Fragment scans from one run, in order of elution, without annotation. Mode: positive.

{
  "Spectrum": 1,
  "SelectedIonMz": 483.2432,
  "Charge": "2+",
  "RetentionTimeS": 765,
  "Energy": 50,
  "mz": [126.5891, 155.0806, 222.6191, 228.4172, 337.0597, 519.6655, 724.3786],
  "intensity": [12, 20, 12, 100, 12, 17, 27]
}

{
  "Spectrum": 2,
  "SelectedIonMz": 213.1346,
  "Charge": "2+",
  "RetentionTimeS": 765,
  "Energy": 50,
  "mz": [60.0554, 70.0650, 83.0602, 86.0963, 93.0446, 110.0712, 116.0702, 175.1190, 228.4249, 288.2026],
  "intensity": [9, 20, 19, 25, 13, 100, 6, 18, 6, 11]
}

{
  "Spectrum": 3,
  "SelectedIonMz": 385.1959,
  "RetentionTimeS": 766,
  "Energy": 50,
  "mz": [70.0650, 84.0805, 110.0716, 157.0798],
  "intensity": [100, 27, 20, 19]
}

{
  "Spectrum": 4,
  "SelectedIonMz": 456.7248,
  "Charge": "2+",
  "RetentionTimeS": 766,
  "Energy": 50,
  "mz": [105.1985, 121.1443, 129.1030, 228.4070, 228.4385, 261.7535, 282.3079, 423.6459],
  "intensity": [10, 12, 12, 100, 25, 11, 11, 11]
}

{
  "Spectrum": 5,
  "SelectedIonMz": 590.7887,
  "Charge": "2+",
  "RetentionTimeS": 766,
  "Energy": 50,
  "mz": [125.5628, 174.2734, 228.4167, 351.2552, 613.6369, 745.9297, 1102.4092],
  "intensity": [12, 13, 100, 13, 15, 13, 13]
}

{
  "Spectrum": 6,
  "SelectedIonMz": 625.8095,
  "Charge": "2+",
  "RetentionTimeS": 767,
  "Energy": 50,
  "mz": [155.0819, 228.4053, 228.4376, 451.8809, 738.3485],
  "intensity": [13, 100, 43, 9, 11]
}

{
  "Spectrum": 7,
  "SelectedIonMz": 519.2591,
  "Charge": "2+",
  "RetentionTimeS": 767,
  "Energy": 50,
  "mz": [187.1085, 228.4171, 342.1592, 413.9041, 497.2695, 791.1233, 811.8307, 1026.1184],
  "intensity": [8, 100, 7, 7, 9, 7, 8, 6]
}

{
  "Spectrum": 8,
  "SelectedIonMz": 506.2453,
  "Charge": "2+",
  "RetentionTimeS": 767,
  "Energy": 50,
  "mz": [120.1813, 134.0708, 156.5327, 180.0771, 228.4027, 228.4333],
  "intensity": [32, 53, 32, 41, 85, 100]
}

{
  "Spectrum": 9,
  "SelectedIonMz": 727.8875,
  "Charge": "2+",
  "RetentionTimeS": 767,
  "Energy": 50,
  "mz": [171.0752, 187.7670, 228.4234, 254.7794, 268.4505, 334.0781, 397.3710, 482.1862, 727.8871],
  "intensity": [18, 15, 100, 16, 17, 16, 22, 15, 88]
}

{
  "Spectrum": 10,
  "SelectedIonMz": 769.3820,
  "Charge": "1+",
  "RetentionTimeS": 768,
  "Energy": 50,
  "mz": [84.0806, 86.0600, 127.0872, 129.1026, 244.1674, 268.7278, 301.1880, 469.2793, 597.3377, 769.3837],
  "intensity": [80, 50, 100, 42, 32, 31, 54, 38, 31, 73]
}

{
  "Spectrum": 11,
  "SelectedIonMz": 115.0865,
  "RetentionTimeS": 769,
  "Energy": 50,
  "mz": [50.9305, 50.9342, 70.0650, 115.0867],
  "intensity": [2, 2, 100, 8]
}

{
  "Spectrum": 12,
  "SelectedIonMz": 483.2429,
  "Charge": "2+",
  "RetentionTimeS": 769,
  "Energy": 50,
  "mz": [127.0867, 141.1018, 153.8184, 166.5002, 186.0011, 228.4258, 386.5877, 596.3212, 653.3317, 724.3792],
  "intensity": [100, 44, 33, 37, 37, 93, 34, 37, 95, 61]
}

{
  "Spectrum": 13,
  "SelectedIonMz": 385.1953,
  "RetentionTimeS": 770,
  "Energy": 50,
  "mz": [62.2868, 70.0650, 84.0810, 98.4841, 106.6560, 141.1044, 164.6707, 228.4115],
  "intensity": [9, 81, 22, 11, 8, 9, 9, 100]
}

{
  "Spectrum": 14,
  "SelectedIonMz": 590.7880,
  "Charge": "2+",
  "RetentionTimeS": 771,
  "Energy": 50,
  "mz": [127.0873, 228.3977, 228.4286, 262.2211, 410.7881, 693.4990, 1096.7236],
  "intensity": [29, 33, 100, 18, 18, 19, 22]
}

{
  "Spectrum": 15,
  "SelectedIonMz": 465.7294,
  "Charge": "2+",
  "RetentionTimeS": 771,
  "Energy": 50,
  "mz": [128.0706, 143.0815, 171.0772, 189.0340, 189.3284, 228.4025, 228.4373, 228.4548, 545.5626, 816.7297],
  "intensity": [40, 48, 100, 28, 32, 81, 52, 42, 41, 32]
}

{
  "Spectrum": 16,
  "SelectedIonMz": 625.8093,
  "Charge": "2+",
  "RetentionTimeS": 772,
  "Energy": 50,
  "mz": [132.6275, 147.5316, 152.6099, 155.0817, 228.4090, 285.5397, 308.7486, 315.3906, 344.3979, 458.3688],
  "intensity": [17, 18, 16, 18, 100, 18, 18, 15, 16, 19]
}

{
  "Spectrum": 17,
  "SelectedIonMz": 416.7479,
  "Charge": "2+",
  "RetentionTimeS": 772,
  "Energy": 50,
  "mz": [112.0866, 121.9002, 128.1067, 129.1021, 173.1280, 225.1721, 228.4174, 632.3662],
  "intensity": [11, 10, 9, 12, 41, 8, 100, 10]
}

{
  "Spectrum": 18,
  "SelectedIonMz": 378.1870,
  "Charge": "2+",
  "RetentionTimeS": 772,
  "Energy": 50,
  "mz": [106.6297, 198.3428, 217.1180, 228.4013, 228.4333, 385.4220, 388.6234, 683.5750],
  "intensity": [14, 14, 100, 50, 44, 16, 15, 16]
}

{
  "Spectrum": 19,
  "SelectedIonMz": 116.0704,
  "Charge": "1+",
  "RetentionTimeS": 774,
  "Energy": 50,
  "mz": [70.0650, 116.0705],
  "intensity": [100, 21]
}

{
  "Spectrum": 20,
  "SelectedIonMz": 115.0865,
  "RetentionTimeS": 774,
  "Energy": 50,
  "mz": [70.0650, 76.0177, 97.0758, 115.0869],
  "intensity": [100, 2, 3, 7]
}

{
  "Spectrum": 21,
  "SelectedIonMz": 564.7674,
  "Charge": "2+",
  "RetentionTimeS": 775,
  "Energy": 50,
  "mz": [184.8614, 187.1086, 228.4119, 315.1083, 494.1612],
  "intensity": [16, 22, 100, 15, 14]
}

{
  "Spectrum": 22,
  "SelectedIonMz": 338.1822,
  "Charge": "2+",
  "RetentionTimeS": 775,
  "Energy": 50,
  "mz": [112.0868, 115.0865, 116.0706, 136.0755, 158.0926, 175.1187, 228.4173, 279.1344, 321.1559, 338.1824],
  "intensity": [56, 16, 21, 41, 18, 100, 46, 16, 53, 82]
}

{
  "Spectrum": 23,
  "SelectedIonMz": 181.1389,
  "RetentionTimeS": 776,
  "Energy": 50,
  "mz": [61.0589, 70.0651, 74.0784, 75.0623, 76.0942, 117.1035, 121.0872, 135.1141, 164.1127, 181.1389],
  "intensity": [29, 4, 100, 2, 5, 2, 16, 11, 5, 9]
}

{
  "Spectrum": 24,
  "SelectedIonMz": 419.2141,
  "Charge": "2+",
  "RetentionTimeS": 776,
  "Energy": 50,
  "mz": [94.7335, 103.6030, 117.5462, 127.0868, 128.3773, 139.4476, 154.2252, 171.0764, 228.4114, 683.3450],
  "intensity": [11, 10, 11, 40, 12, 11, 10, 13, 100, 22]
}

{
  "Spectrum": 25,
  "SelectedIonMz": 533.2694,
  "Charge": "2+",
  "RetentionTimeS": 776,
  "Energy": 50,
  "mz": [115.3540, 228.4128, 292.7942, 314.4508, 326.9136, 476.8298, 564.4345, 760.9517, 825.2709, 907.4113],
  "intensity": [26, 100, 31, 26, 35, 26, 28, 30, 29, 26]
}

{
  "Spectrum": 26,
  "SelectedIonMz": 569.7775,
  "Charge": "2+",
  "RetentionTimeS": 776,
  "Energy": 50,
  "mz": [127.0863, 228.3767, 228.4245, 228.4887, 457.2242],
  "intensity": [19, 23, 100, 22, 22]
}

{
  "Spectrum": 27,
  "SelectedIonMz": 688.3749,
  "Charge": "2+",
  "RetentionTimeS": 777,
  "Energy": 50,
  "mz": [143.0804, 206.7304, 228.4027, 228.4347, 279.2516, 293.0481, 603.3270, 603.8270, 688.3711],
  "intensity": [28, 23, 100, 67, 31, 22, 58, 29, 69]
}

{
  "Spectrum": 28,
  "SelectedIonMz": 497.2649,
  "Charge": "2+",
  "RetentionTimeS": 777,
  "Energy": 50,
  "mz": [121.7519, 184.3671, 228.3756, 228.4202, 406.2479, 729.0921, 736.9246],
  "intensity": [18, 16, 17, 100, 20, 18, 20]
}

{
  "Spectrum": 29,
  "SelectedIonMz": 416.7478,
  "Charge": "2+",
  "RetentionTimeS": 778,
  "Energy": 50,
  "mz": [91.6987, 105.3214, 148.3818, 171.2888, 173.1274, 228.4065, 437.1575, 525.1801],
  "intensity": [20, 19, 22, 24, 24, 100, 19, 22]
}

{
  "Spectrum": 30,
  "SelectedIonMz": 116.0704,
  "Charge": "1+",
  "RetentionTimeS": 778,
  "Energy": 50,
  "mz": [70.0650, 116.0705],
  "intensity": [100, 21]
}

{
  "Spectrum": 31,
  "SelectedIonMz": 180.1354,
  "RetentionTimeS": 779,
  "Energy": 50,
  "mz": [60.0556, 61.0589, 73.0751, 74.0784, 120.0844, 121.0874, 134.1110, 180.1358],
  "intensity": [5, 35, 100, 66, 16, 8, 13, 12]
}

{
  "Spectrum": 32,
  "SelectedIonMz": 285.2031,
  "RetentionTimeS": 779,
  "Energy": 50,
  "mz": [70.0653, 72.0807, 84.0806, 209.1292, 285.1998],
  "intensity": [39, 100, 57, 41, 36]
}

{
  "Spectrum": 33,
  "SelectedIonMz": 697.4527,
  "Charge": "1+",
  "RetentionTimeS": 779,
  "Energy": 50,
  "mz": [77.3371, 115.8707, 175.1192, 192.5585, 228.4220, 494.7556],
  "intensity": [8, 9, 100, 9, 93, 8]
}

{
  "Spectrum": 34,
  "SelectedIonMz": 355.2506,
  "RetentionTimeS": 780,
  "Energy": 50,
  "mz": [66.6457, 80.2203, 98.7489, 132.1693, 228.3944, 228.4243, 287.3560, 312.1864],
  "intensity": [21, 18, 18, 17, 37, 100, 18, 20]
}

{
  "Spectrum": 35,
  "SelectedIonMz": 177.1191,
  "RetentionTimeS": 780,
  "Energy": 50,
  "mz": [60.0555, 61.0526, 61.0590, 70.0650, 71.0683, 72.0657, 72.0719, 118.0753, 132.1022, 160.0974],
  "intensity": [41, 4, 5, 100, 36, 5, 14, 17, 4, 5]
}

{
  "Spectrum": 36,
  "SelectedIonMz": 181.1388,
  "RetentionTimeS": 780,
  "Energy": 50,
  "mz": [44.0324, 61.0589, 74.0784, 75.0625, 76.0941, 117.1033, 121.0872, 135.1141, 164.1122, 181.1390],
  "intensity": [1, 30, 100, 2, 4, 2, 18, 9, 5, 12]
}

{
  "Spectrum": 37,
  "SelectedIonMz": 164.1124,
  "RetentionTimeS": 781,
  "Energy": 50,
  "mz": [49.8172, 55.3764, 58.5773, 70.4422, 74.0784, 77.7299, 116.3064, 117.1037, 136.4166, 164.1129],
  "intensity": [19, 18, 19, 19, 100, 21, 19, 57, 19, 68]
}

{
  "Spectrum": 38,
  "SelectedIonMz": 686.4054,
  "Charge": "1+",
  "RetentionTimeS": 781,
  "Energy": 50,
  "mz": [76.0386, 92.0744, 160.8273, 338.1833, 552.9600],
  "intensity": [77, 78, 74, 100, 77]
}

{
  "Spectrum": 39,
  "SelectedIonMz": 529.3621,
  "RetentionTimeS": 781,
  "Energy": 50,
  "mz": [58.0665, 79.8737, 120.0806, 144.0574],
  "intensity": [62, 54, 100, 63]
}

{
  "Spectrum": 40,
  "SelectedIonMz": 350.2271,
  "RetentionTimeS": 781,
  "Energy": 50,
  "mz": [60.0554, 62.9602, 69.8814, 70.0651, 87.8681, 121.8833, 175.1190],
  "intensity": [41, 35, 38, 100, 35, 42, 72]
}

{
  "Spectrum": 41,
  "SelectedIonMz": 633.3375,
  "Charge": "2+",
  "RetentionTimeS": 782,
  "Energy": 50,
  "mz": [137.9491, 143.1167, 228.4237, 500.3347, 633.3362, 689.9604],
  "intensity": [16, 19, 100, 15, 26, 16]
}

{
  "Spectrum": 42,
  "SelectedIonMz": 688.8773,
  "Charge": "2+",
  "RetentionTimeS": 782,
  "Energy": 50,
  "mz": [151.4246, 228.3988, 228.4297, 249.8503, 347.8789, 673.4015, 879.2426, 1167.8444],
  "intensity": [25, 45, 100, 22, 29, 28, 24, 22]
}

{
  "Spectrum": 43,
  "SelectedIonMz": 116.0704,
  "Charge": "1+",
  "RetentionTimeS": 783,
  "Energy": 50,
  "mz": [70.0650, 116.0705],
  "intensity": [100, 19]
}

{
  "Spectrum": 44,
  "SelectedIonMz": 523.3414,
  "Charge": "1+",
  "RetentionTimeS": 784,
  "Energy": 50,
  "mz": [60.0216, 70.0651, 175.1190, 392.1148],
  "intensity": [29, 40, 100, 31]
}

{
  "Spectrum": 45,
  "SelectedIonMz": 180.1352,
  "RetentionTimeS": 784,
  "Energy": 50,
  "mz": [61.0589, 73.0749, 74.0784, 120.0846, 134.1113, 180.1356],
  "intensity": [43, 100, 89, 20, 15, 19]
}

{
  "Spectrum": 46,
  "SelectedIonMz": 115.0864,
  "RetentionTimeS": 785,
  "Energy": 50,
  "mz": [41.2495, 45.5655, 51.2731, 58.5710, 60.5923, 70.0651, 115.0866],
  "intensity": [2, 2, 2, 2, 2, 100, 6]
}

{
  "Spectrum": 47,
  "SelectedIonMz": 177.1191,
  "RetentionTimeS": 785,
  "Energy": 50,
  "mz": [60.0555, 61.0525, 61.0591, 70.0650, 71.0684, 72.0718, 117.0741, 118.0752, 132.1019, 160.0963],
  "intensity": [38, 5, 4, 100, 31, 13, 4, 13, 3, 4]
}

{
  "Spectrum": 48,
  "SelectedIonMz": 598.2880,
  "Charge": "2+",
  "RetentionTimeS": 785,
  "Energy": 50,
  "mz": [139.5498, 166.8352, 193.1968, 228.4245, 396.1150, 520.6270, 619.9778, 746.9586, 758.3423, 1170.0941],
  "intensity": [49, 46, 47, 100, 45, 47, 50, 49, 67, 49]
}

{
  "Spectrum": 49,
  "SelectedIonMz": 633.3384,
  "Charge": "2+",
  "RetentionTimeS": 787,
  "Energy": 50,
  "mz": [169.8000, 228.4176, 266.7227, 340.8434, 405.2216, 408.6965, 415.1769, 633.3410],
  "intensity": [20, 100, 21, 18, 23, 20, 22, 50]
}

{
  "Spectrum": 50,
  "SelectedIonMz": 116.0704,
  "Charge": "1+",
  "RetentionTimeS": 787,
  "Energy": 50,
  "mz": [70.0650, 116.0705],
  "intensity": [100, 20]
}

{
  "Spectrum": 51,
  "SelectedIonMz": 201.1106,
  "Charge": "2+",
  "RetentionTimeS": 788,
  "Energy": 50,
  "mz": [70.0650, 84.0445, 86.0964, 102.0551, 175.1188, 188.2465, 213.2669, 228.4240, 304.1617, 319.9504],
  "intensity": [100, 6, 5, 4, 8, 4, 4, 29, 5, 4]
}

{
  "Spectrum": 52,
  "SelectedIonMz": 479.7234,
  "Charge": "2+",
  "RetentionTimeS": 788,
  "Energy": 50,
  "mz": [106.0497, 228.4172, 249.0497, 274.6499, 374.1487, 778.5615],
  "intensity": [14, 100, 11, 14, 13, 13]
}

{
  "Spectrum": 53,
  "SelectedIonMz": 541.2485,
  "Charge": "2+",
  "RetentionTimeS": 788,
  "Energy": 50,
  "mz": [128.8599, 228.3989, 228.4295, 502.9604, 846.8022],
  "intensity": [15, 43, 100, 17, 16]
}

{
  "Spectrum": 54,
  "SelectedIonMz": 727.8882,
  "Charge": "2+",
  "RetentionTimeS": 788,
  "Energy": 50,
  "mz": [215.5805, 228.3407, 228.3944, 228.4457, 261.3946, 302.0851, 394.9010, 724.1124],
  "intensity": [23, 30, 100, 73, 22, 22, 26, 23]
}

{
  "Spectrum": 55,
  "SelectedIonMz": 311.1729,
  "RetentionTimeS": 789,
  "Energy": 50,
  "mz": [56.0495, 84.0807, 85.0839, 101.1072, 129.1021, 130.0861, 130.1058, 136.0756, 147.1129, 294.1541],
  "intensity": [4, 100, 44, 2, 4, 1, 3, 1, 2, 2]
}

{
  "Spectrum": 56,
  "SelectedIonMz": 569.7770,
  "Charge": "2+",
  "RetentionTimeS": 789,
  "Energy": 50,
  "mz": [155.0809, 228.4173, 372.2307, 377.6928, 564.4811],
  "intensity": [15, 100, 13, 13, 12]
}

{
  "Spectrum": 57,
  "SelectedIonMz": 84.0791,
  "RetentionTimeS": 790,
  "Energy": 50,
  "mz": [55.0543, 55.9056, 56.0494, 84.0807],
  "intensity": [4, 3, 23, 100]
}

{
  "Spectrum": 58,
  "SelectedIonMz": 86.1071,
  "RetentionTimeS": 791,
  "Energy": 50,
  "mz": [41.0385, 69.0698],
  "intensity": [24, 100]
}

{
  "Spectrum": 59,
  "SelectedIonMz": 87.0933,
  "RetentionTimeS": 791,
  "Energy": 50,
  "mz": [41.0384, 42.0419, 70.0731],
  "intensity": [14, 22, 100]
}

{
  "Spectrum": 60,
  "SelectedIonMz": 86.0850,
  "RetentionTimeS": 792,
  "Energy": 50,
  "mz": [41.0385, 69.0698],
  "intensity": [25, 100]
}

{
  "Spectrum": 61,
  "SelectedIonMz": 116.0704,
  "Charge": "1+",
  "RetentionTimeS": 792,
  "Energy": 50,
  "mz": [70.0650, 116.0705],
  "intensity": [100, 19]
}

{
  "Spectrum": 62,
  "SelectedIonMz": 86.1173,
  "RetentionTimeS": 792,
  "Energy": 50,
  "mz": [41.0385, 69.0698],
  "intensity": [29, 100]
}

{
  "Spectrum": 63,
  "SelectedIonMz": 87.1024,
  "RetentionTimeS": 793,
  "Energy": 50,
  "mz": [41.0385, 42.0418, 70.0731, 87.0996],
  "intensity": [1, 1, 5, 100]
}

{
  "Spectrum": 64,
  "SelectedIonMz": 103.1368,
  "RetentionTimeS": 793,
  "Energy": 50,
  "mz": [41.0384, 69.0698, 86.0963],
  "intensity": [2, 7, 100]
}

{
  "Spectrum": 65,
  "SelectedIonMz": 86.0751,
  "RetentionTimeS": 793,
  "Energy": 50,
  "mz": [41.0385, 69.0698],
  "intensity": [24, 100]
}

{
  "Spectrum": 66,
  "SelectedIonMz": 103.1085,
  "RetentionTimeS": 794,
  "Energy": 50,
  "mz": [41.0384, 69.0697, 86.0963],
  "intensity": [2, 9, 100]
}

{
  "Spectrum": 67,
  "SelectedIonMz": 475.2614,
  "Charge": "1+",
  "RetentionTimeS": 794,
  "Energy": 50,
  "mz": [70.0650, 74.0602, 81.0466, 153.0136, 396.8696],
  "intensity": [100, 30, 27, 27, 30]
}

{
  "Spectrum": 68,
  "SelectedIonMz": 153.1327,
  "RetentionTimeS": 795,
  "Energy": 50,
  "mz": [59.0597, 89.0975, 131.1287, 136.1062],
  "intensity": [4, 100, 1, 12]
}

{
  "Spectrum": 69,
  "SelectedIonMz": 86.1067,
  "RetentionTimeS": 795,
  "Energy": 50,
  "mz": [41.0385, 69.0698],
  "intensity": [28, 100]
}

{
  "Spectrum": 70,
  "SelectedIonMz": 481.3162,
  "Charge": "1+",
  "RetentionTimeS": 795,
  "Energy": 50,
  "mz": [58.0652, 67.5804, 155.7556, 168.0683, 225.1275, 228.4105, 265.4254, 316.6228],
  "intensity": [50, 27, 26, 27, 47, 100, 26, 27]
}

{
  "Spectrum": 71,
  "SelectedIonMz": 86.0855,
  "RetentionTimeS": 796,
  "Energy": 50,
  "mz": [41.0385, 69.0698],
  "intensity": [34, 100]
}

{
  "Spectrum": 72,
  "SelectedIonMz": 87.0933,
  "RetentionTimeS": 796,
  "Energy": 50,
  "mz": [41.0386, 42.0419, 70.0731],
  "intensity": [17, 21, 100]
}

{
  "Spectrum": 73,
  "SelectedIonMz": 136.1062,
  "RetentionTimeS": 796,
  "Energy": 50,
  "mz": [59.0594, 89.0975, 91.0541, 136.1063],
  "intensity": [3, 100, 2, 22]
}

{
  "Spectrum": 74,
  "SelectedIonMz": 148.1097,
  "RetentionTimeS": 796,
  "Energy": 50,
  "mz": [56.0494, 57.0528, 67.0541, 68.0577, 84.0807, 85.0840, 130.0860, 131.0898],
  "intensity": [2, 2, 1, 2, 31, 100, 1, 21]
}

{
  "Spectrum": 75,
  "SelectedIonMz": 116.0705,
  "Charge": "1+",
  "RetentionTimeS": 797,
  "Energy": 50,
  "mz": [70.0651, 116.0706],
  "intensity": [100, 19]
}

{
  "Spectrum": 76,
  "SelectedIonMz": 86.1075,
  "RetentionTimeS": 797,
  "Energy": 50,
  "mz": [41.0385, 69.0697],
  "intensity": [22, 100]
}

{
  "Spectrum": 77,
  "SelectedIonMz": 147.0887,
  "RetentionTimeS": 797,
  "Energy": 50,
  "mz": [56.0493, 67.0540, 84.0807, 130.0861],
  "intensity": [2, 2, 100, 19]
}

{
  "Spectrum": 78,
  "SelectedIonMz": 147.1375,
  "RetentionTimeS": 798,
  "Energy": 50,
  "mz": [56.0493, 67.0541, 84.0806, 130.0861],
  "intensity": [2, 1, 100, 19]
}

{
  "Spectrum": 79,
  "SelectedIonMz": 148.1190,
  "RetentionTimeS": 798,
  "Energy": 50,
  "mz": [56.0493, 57.0527, 68.0573, 84.0807, 85.0839, 130.0865, 131.0898, 148.1155],
  "intensity": [2, 2, 2, 31, 100, 1, 22, 2]
}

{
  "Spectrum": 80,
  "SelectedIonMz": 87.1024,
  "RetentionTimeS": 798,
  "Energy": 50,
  "mz": [41.0385, 42.0419, 70.0731, 87.0996],
  "intensity": [1, 1, 5, 100]
}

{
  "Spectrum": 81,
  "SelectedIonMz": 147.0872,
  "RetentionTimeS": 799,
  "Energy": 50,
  "mz": [56.0493, 67.0541, 84.0806, 130.0861],
  "intensity": [2, 2, 100, 20]
}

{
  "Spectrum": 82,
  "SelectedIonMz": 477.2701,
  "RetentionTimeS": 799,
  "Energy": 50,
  "mz": [84.0812, 98.8802, 157.0650, 203.0681, 208.8300, 311.1681, 345.6812, 388.3407, 425.9880, 446.7731],
  "intensity": [100, 86, 98, 92, 86, 100, 77, 88, 82, 82]
}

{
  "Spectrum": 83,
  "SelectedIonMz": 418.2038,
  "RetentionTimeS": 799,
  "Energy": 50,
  "mz": [51.0348, 70.0651, 79.0225, 84.0807, 116.0703, 369.1392],
  "intensity": [36, 100, 36, 80, 42, 38]
}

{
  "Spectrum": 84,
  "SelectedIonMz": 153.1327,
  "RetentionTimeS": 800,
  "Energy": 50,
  "mz": [59.0593, 72.0708, 89.0974, 136.1063, 153.1327],
  "intensity": [3, 1, 100, 17, 1]
}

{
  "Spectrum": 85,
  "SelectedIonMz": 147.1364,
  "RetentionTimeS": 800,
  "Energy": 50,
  "mz": [56.0493, 67.0541, 84.0806, 130.0861],
  "intensity": [3, 2, 100, 19]
}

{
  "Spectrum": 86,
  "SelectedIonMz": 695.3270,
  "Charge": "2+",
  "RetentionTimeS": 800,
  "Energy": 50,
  "mz": [152.8432, 163.5495, 171.0760, 228.3982, 228.4303, 233.5638, 582.3000, 695.3296, 782.2664],
  "intensity": [12, 16, 13, 47, 100, 11, 16, 57, 14]
}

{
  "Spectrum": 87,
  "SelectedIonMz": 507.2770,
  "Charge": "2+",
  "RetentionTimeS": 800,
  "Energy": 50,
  "mz": [112.0872, 115.0860, 127.2727, 143.0814, 143.1180, 171.0777, 228.4054, 228.4314, 507.2770, 826.4158],
  "intensity": [25, 33, 30, 25, 94, 26, 43, 36, 100, 53]
}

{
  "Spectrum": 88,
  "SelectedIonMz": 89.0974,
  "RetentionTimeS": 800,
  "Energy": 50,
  "mz": [44.0492, 59.0594, 72.0709, 75.0199, 89.0975],
  "intensity": [3, 19, 3, 2, 100]
}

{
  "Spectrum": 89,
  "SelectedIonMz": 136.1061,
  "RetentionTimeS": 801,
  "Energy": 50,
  "mz": [59.0595, 89.0974, 91.0542, 136.1062],
  "intensity": [3, 100, 2, 22]
}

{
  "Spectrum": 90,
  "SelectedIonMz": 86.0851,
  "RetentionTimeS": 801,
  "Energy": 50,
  "mz": [41.0385, 69.0698],
  "intensity": [29, 100]
}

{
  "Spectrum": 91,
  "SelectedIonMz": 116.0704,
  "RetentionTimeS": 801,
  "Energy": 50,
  "mz": [70.0650, 116.0705],
  "intensity": [100, 21]
}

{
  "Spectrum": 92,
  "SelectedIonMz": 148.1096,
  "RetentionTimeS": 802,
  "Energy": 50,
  "mz": [56.0494, 57.0526, 68.0574, 84.0807, 85.0839, 130.0860, 131.0897],
  "intensity": [2, 1, 2, 32, 100, 2, 20]
}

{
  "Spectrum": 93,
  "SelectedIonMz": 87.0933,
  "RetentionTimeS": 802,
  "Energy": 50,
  "mz": [41.0385, 42.0418, 70.0731],
  "intensity": [14, 27, 100]
}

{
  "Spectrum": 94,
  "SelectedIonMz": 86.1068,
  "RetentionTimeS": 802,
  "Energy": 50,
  "mz": [41.0385, 69.0698],
  "intensity": [26, 100]
}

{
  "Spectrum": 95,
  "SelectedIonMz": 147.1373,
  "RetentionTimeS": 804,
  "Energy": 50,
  "mz": [56.0494, 67.0544, 84.0806, 130.0861],
  "intensity": [2, 1, 100, 18]
}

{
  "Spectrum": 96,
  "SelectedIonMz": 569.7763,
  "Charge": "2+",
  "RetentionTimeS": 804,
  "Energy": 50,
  "mz": [127.0872, 152.4520, 188.5570, 190.6537, 228.3899, 228.4170, 364.8260],
  "intensity": [7, 6, 6, 6, 14, 100, 7]
}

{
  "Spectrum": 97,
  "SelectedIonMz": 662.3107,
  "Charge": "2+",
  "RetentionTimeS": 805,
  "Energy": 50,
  "mz": [187.1088, 228.2798, 228.3327, 228.3805, 228.4311, 228.5343, 286.8259, 449.6924, 505.2506],
  "intensity": [42, 24, 18, 61, 100, 20, 19, 22, 35]
}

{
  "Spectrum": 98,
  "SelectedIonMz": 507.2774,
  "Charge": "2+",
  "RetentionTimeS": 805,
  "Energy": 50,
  "mz": [112.0873, 115.0866, 143.0815, 143.1179, 228.4238, 413.7099, 422.2253, 507.2781, 713.3718, 826.4154],
  "intensity": [29, 30, 23, 75, 25, 50, 28, 100, 32, 49]
}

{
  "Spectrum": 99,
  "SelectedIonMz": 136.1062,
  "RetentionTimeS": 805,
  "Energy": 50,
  "mz": [50.0764, 59.0595, 65.0002, 89.0974, 91.0538, 118.0668, 119.0491, 136.1062],
  "intensity": [1, 2, 1, 100, 6, 2, 2, 21]
}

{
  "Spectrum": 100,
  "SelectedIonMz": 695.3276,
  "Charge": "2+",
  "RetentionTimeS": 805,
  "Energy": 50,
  "mz": [163.7362, 171.0770, 197.1036, 228.4043, 228.4354, 255.0282, 582.2977, 695.3248, 877.3764, 950.4769],
  "intensity": [15, 25, 15, 100, 44, 16, 36, 87, 20, 23]
}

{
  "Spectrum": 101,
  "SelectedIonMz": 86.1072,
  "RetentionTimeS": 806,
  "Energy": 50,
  "mz": [41.0385, 44.0494, 69.0698],
  "intensity": [26, 14, 100]
}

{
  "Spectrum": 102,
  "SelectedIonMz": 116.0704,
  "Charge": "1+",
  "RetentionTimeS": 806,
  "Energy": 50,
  "mz": [70.0650, 116.0705],
  "intensity": [100, 21]
}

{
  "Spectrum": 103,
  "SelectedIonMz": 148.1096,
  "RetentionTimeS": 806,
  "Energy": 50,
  "mz": [56.0495, 57.0333, 57.0528, 68.0575, 84.0442, 84.0806, 85.0839, 130.0861, 131.0896],
  "intensity": [3, 1, 2, 2, 4, 32, 100, 2, 19]
}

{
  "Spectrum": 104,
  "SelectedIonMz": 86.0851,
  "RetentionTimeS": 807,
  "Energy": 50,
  "mz": [41.0385, 44.0495, 69.0698],
  "intensity": [29, 15, 100]
}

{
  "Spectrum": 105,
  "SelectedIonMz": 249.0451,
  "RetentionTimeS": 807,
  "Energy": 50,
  "mz": [72.0808, 77.0095, 77.0273, 124.0186, 126.0340, 155.9911, 156.0052, 218.8092],
  "intensity": [9, 62, 100, 88, 34, 35, 6, 6]
}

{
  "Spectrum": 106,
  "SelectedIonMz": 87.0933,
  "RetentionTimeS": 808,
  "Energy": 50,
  "mz": [41.0385, 42.0418, 70.0731],
  "intensity": [14, 26, 100]
}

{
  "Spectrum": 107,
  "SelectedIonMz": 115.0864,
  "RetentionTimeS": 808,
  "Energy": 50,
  "mz": [40.2314, 40.7243, 45.7443, 51.5834, 66.1656, 70.0650, 115.0868],
  "intensity": [2, 3, 2, 3, 3, 100, 8]
}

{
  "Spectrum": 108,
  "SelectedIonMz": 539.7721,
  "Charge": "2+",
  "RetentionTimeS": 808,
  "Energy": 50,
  "mz": [131.0839, 228.4163, 253.0757, 327.8900, 435.7989, 539.7710, 560.2889, 839.6226],
  "intensity": [35, 100, 32, 32, 35, 82, 32, 41]
}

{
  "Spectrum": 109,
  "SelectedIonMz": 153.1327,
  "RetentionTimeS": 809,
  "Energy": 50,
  "mz": [55.3293, 89.0975, 113.7187, 136.1067],
  "intensity": [5, 100, 5, 10]
}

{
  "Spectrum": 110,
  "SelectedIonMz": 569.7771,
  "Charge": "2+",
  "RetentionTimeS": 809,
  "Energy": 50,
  "mz": [127.0866, 130.0859, 151.9330, 228.4116, 679.1495],
  "intensity": [18, 17, 19, 100, 19]
}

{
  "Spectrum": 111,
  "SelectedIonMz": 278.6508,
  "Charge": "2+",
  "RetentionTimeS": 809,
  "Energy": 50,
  "mz": [70.0651, 112.0863, 116.0706, 120.0806, 125.0715, 153.0663, 181.2973, 195.0766, 228.4025, 228.4352],
  "intensity": [55, 16, 15, 23, 26, 28, 15, 30, 100, 67]
}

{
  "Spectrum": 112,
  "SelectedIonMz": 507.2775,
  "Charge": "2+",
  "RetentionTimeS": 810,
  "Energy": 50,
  "mz": [112.0872, 115.0862, 143.0814, 143.1178, 228.4165, 413.7106, 422.2235, 507.2787, 713.3740, 826.4125],
  "intensity": [24, 31, 28, 100, 80, 51, 33, 81, 31, 60]
}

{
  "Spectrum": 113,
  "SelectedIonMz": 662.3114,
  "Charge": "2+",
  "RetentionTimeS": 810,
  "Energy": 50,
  "mz": [143.0820, 187.1074, 228.4124, 454.2276, 505.2543, 797.0592],
  "intensity": [16, 18, 100, 12, 15, 11]
}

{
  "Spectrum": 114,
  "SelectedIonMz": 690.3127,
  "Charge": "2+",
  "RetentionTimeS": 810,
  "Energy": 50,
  "mz": [187.1078, 228.4188, 299.5049, 303.7983, 338.2450, 500.3614, 756.3140, 1280.2618],
  "intensity": [24, 100, 21, 22, 22, 22, 23, 24]
}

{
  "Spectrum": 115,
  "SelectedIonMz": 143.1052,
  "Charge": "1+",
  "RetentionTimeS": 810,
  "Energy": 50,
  "mz": [55.0542, 65.0603, 70.0650, 112.0866],
  "intensity": [37, 39, 100, 40]
}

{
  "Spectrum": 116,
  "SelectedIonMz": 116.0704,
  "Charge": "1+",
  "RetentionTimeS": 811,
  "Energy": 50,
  "mz": [70.0650, 116.0704],
  "intensity": [100, 20]
}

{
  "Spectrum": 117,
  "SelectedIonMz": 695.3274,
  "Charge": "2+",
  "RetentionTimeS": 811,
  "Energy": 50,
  "mz": [212.0350, 221.5592, 228.4248, 228.8625, 328.6691, 373.3390, 582.3005, 695.3296],
  "intensity": [11, 13, 100, 12, 12, 13, 16, 53]
}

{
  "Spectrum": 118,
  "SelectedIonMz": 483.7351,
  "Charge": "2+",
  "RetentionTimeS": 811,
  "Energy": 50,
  "mz": [222.8494, 228.4003, 228.4326, 337.2983, 343.9547],
  "intensity": [16, 79, 100, 18, 19]
}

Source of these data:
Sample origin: Escherichia coli
MS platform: Thermo Orbitrap Exploris 240
Material: culture supernatant
Treatment: untreated growth control
Strain: clinical isolate
Time: 4 h
Dataset: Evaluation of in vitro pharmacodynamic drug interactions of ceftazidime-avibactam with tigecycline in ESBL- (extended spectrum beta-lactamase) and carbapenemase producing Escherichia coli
